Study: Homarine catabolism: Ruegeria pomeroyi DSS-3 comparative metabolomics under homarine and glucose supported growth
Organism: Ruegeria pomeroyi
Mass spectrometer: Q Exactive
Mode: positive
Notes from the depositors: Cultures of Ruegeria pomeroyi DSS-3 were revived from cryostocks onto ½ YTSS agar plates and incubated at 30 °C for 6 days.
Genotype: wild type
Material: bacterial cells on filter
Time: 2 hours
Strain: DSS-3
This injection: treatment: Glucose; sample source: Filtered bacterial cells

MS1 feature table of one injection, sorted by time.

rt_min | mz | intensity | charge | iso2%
10.77 | 316.284 | 1.7e4 | - | -
10.77 | 252.046 | 1.7e4 | - | -
10.77 | 245.149 | 1.7e4 | - | -
10.77 | 291.068 | 1.6e4 | - | -
10.79 | 469.938 | 2.5e4 | - | -
10.79 | 300.885 | 2.0e4 | - | -
10.79 | 300.977 | 1.8e4 | - | -
10.81 | 62.982 | 7.2e4 | - | -
10.81 | 144.927 | 4.4e4 | - | -
10.81 | 278.995 | 2.1e4 | - | -
10.82 | 382.877 | 1.7e4 | - | -
10.84 | 222.097 | 3.1e4 | - | -
10.84 | 168.121 | 1.7e4 | - | -
10.86 | 193.095 | 2.9e4 | - | -
10.86 | 78.956 | 2.7e4 | - | -
10.86 | 272.143 | 1.9e4 | - | -
10.87 | 105.043 | 9.1e4 | - | -
10.87 | 96.056 | 2.1e4 | - | -
10.87 | 277.096 | 1.7e4 | - | -
10.89 | 211.169 | 2.0e4 | - | -
10.89 | 203.053 | 2.0e4 | - | -
10.90 | 234.097 | 3.2e4 | - | -
10.90 | 256.079 | 2.8e4 | - | -
10.90 | 174.087 | 2.6e4 | - | -
10.90 | 103.956 | 2.0e4 | - | -
10.92 | 69.045 | 3.0e4 | - | -
10.92 | 277.139 | 2.9e4 | - | -
10.92 | 148.112 | 2.2e4 | - | -
10.92 | 127.062 | 1.9e4 | - | -
10.93 | 140.057 | 1.8e4 | - | -
10.95 | 108.058 | 1.8e4 | - | -
10.97 | 140.037 | 3.2e4 | - | -
10.97 | 138.969 | 2.7e4 | - | -
10.97 | 165.068 | 2.4e4 | - | -
10.97 | 115.050 | 2.0e4 | - | -
10.97 | 84.912 | 1.6e4 | - | -
10.98 | 145.097 | 4.3e4 | - | -
10.98 | 210.998 | 2.8e4 | - | -
10.98 | 311.124 | 2.8e4 | - | -
11.00 | 152.101 | 3.3e4 | - | -
11.00 | 228.232 | 2.3e4 | - | -
11.00 | 376.040 | 2.0e4 | - | -
11.01 | 75.056 | 1.1e5 | - | -
11.01 | 397.019 | 6.0e4 | - | -
11.01 | 134.019 | 3.7e4 | - | -
11.03 | 138.088 | 1.7e5 | - | -
11.03 | 137.038 | 4.7e4 | - | -
11.03 | 147.540 | 3.4e4 | - | -
11.03 | 109.102 | 2.7e4 | - | -
11.05 | 131.082 | 7.5e4 | - | -
11.05 | 193.058 | 5.8e4 | - | -
11.05 | 171.051 | 5.0e4 | - | -
11.05 | 150.027 | 4.6e4 | - | -
11.06 | 134.100 | 1.6e5 | - | -
11.06 | 75.100 | 6.5e4 | - | -
11.06 | 190.050 | 5.9e4 | - | -
11.06 | 166.065 | 4.8e4 | - | -
11.06 | 162.009 | 4.0e4 | - | -
11.06 | 125.038 | 3.3e4 | - | -
11.06 | 146.093 | 2.9e4 | - | -
11.08 | 337.109 | 1.7e5 | - | -
11.08 | 359.091 | 1.3e5 | - | -
11.08 | 61.049 | 7.0e4 | - | -
11.08 | 358.164 | 6.0e4 | - | -
11.08 | 82.066 | 5.9e4 | - | -
11.08 | 315.116 | 4.5e4 | - | -
11.08 | 95.086 | 4.0e4 | - | -
11.08 | 210.085 | 3.8e4 | - | -
11.09 | 207.014 | 9.8e4 | - | -
11.09 | 521.107 | 7.6e4 | - | -
11.09 | 247.036 | 6.0e4 | - | -
11.09 | 161.129 | 5.7e4 | - | -
11.09 | 170.055 | 5.4e4 | - | -
11.09 | 180.121 | 4.7e4 | - | -
11.09 | 85.042 | 4.6e4 | - | -
11.09 | 279.159 | 4.2e4 | - | -
11.09 | 477.162 | 3.8e4 | - | -
11.09 | 123.972 | 3.5e4 | - | -
11.09 | 85.051 | 3.3e4 | - | -
11.09 | 355.074 | 3.2e4 | - | -
11.11 | 198.149 | 5.1e4 | - | -
11.11 | 226.180 | 4.1e4 | - | -
11.11 | 337.098 | 3.5e4 | - | -
11.12 | 205.130 | 1.3e5 | - | -
11.12 | 112.040 | 7.1e4 | - | -
11.12 | 251.070 | 6.3e4 | - | -
11.12 | 331.092 | 5.5e4 | - | -
11.12 | 432.035 | 4.9e4 | - | -
11.12 | 543.088 | 4.5e4 | - | -
11.12 | 95.013 | 3.5e4 | - | -
11.12 | 124.100 | 2.9e4 | - | -
11.14 | 169.127 | 1.9e5 | - | -
11.14 | 97.076 | 7.0e4 | - | -
11.15 | 147.170 | 6.9e4 | - | -
11.15 | 267.076 | 5.1e4 | - | -
11.17 | 131.047 | 1.7e5 | - | -
11.17 | 133.061 | 1.0e5 | - | -
11.17 | 98.072 | 8.4e4 | - | -
11.17 | 152.101 | 4.3e4 | - | -
11.17 | 145.097 | 3.7e4 | - | -
11.17 | 163.075 | 3.2e4 | - | -
11.18 | 164.101 | 9.5e4 | - | -
11.18 | 141.047 | 8.0e4 | - | -
11.18 | 112.112 | 5.1e4 | - | -
11.18 | 91.051 | 4.9e4 | - | -
11.18 | 60.067 | 3.5e4 | - | -
11.18 | 370.052 | 2.8e4 | - | -
11.20 | 453.015 | 1.1e5 | - | -
11.20 | 117.066 | 4.7e4 | - | -
11.20 | 182.048 | 4.1e4 | - | -
11.22 | 332.562 | 9.2e4 | - | -
11.22 | 666.121 | 8.0e4 | - | -
11.22 | 155.043 | 4.0e4 | - | -
11.22 | 199.181 | 1.9e4 | - | -
11.23 | 180.044 | 1.4e5 | - | -
11.23 | 141.074 | 3.2e4 | - | -
11.23 | 112.087 | 3.1e4 | - | -
11.25 | 97.992 | 1.3e5 | - | -
11.25 | 95.061 | 1.1e5 | - | -
11.25 | 132.077 | 4.2e4 | - | -
11.25 | 764.075 | 4.1e4 | - | -
11.25 | 146.093 | 2.5e4 | - | -
11.25 | 198.185 | 2.4e4 | - | -
11.25 | 236.073 | 2.3e4 | - | -
11.25 | 116.107 | 2.3e4 | - | -
11.25 | 137.115 | 2.3e4 | - | -
11.25 | 316.188 | 2.2e4 | - | -
11.26 | 244.093 | 1.0e5 | - | -
11.26 | 295.096 | 6.2e4 | - | -
11.26 | 724.084 | 4.6e4 | - | -
11.26 | 243.048 | 4.3e4 | - | -
11.26 | 261.121 | 4.1e4 | - | -
11.26 | 94.046 | 3.4e4 | - | -
11.26 | 153.074 | 2.1e4 | - | -
11.28 | 212.053 | 2.0e5 | - | -
11.28 | 217.082 | 5.5e4 | - | -
11.28 | 100.040 | 3.0e4 | - | -
11.28 | 117.114 | 2.7e4 | - | -
11.29 | 94.066 | 9.1e4 | - | -
11.29 | 144.066 | 3.6e4 | - | -
11.29 | 95.086 | 3.0e4 | - | -
11.29 | 140.037 | 2.7e4 | - | -
11.29 | 290.269 | 2.7e4 | - | -
11.29 | 266.075 | 2.6e4 | - | -
11.29 | 85.077 | 2.5e4 | - | -
11.29 | 234.185 | 2.1e4 | - | -
11.31 | 686.098 | 1.5e5 | 1 | -
11.31 | 110.072 | 3.8e4 | - | -
11.31 | 227.034 | 3.3e4 | - | -
11.31 | 100.051 | 3.1e4 | - | -
11.32 | 272.089 | 6.4e4 | - | -
11.32 | 97.084 | 4.7e4 | - | -
11.32 | 855.131 | 3.8e4 | - | -
11.32 | 165.068 | 3.8e4 | - | -
11.32 | 111.092 | 3.3e4 | - | -
11.32 | 245.096 | 3.1e4 | - | -
11.34 | 138.091 | 9.4e4 | - | -
11.34 | 103.956 | 3.9e4 | - | -
11.34 | 103.087 | 3.4e4 | - | -
11.35 | 361.059 | 1.4e5 | - | -
11.35 | 243.095 | 4.7e4 | - | -
11.37 | 95.024 | 1.4e5 | - | -
11.37 | 332.068 | 7.8e4 | - | -
11.37 | 186.016 | 6.5e4 | - | -
11.37 | 118.123 | 6.1e4 | - | -
11.37 | 499.108 | 5.4e4 | - | -
11.38 | 352.056 | 1.7e5 | - | -
11.38 | 207.998 | 7.6e4 | - | -
11.38 | 105.045 | 5.1e4 | - | -
11.40 | 85.042 | 5.8e4 | - | -
11.41 | 138.088 | 1.3e5 | - | -
11.41 | 339.066 | 5.5e4 | - | -
11.41 | 179.048 | 5.3e4 | - | -
11.41 | 252.083 | 4.2e4 | - | -
11.43 | 242.079 | 2.2e5 | - | -
11.43 | 369.005 | 1.9e5 | - | -
11.43 | 345.084 | 1.1e5 | - | -
11.43 | 323.102 | 6.7e4 | - | -
11.43 | 112.051 | 5.7e4 | - | -
11.45 | 371.003 | 8.4e4 | - | -
11.45 | 70.066 | 6.3e4 | - | -
11.46 | 123.055 | 1.9e5 | - | -
11.46 | 81.045 | 1.1e5 | - | -
11.46 | 516.058 | 1.1e5 | - | -
11.48 | 217.130 | 1.1e5 | - | -
11.49 | 306.075 | 1.9e5 | - | -
11.51 | 359.148 | 2.1e5 | - | -
11.51 | 100.113 | 1.3e5 | - | -
11.53 | 136.062 | 9.9e4 | - | -
11.54 | 304.015 | 2.0e5 | - | -
11.54 | 87.056 | 7.8e4 | - | -
11.56 | 148.530 | 2.1e5 | - | -
11.56 | 107.061 | 1.8e5 | - | -
11.56 | 226.771 | 1.4e5 | - | -
11.57 | 333.060 | 1.9e5 | - | -
11.57 | 79.042 | 1.2e5 | - | -
11.58 | 177.062 | 1.8e5 | - | -
11.58 | 480.114 | 1.2e5 | - | -
11.58 | 227.034 | 1.1e5 | - | -
11.58 | 123.975 | 9.4e4 | - | -
